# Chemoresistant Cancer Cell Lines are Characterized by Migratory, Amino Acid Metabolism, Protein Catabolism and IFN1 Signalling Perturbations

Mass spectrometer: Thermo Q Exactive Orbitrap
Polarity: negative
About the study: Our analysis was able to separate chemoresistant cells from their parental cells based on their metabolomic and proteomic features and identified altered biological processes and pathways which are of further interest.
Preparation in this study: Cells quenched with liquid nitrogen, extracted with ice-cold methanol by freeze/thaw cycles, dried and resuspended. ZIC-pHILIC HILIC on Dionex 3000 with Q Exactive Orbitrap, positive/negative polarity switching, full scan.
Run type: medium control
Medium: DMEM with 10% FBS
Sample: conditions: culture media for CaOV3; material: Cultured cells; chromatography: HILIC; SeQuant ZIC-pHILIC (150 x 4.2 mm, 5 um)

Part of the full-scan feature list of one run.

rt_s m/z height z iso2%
360 188.9859 7.0e5 - -
361 375.0298 2.5e5 - -
362 391.6890 2.0e5 - -
362 168.8650 1.8e5 - -
363 471.6345 2.1e5 - -
363 292.7327 1.9e5 - -
363 296.7278 1.9e5 - -
364 416.9679 1.9e5 - -
365 180.8641 2.0e5 - -
366 294.8099 3.0e5 - -
367 205.8116 3.0e5 - -
368 292.8129 1.7e6 - -
368 183.8886 1.6e6 - -
368 321.7837 3.4e5 - -
368 216.8598 2.4e5 - -
368 218.8581 2.0e5 - -
368 848.5982 1.8e5 - -
369 232.8511 9.2e5 - -
369 136.9279 2.8e5 - -
369 202.8995 1.9e5 - -
370 191.8349 4.9e5 - -
370 277.8360 3.0e5 - -
370 319.7853 2.8e5 - -
371 178.8657 7.6e5 - -
371 269.2480 1.8e5 - -
372 171.8712 1.7e6 - -
372 229.8764 2.2e5 - -
373 221.8453 1.8e6 - -
373 230.8530 1.1e6 - -
373 176.8675 8.5e5 - -
373 141.9204 7.7e5 - -
373 182.8696 2.8e5 - -
373 138.9260 2.0e5 - -
373 763.5592 1.9e5 - -
373 200.1734 1.7e5 - -
373 185.8859 1.3e6 - -
373 189.8370 1.3e6 - -
373 262.8018 2.3e5 - -
373 276.7736 1.8e5 - -
374 224.8787 3.9e5 - -
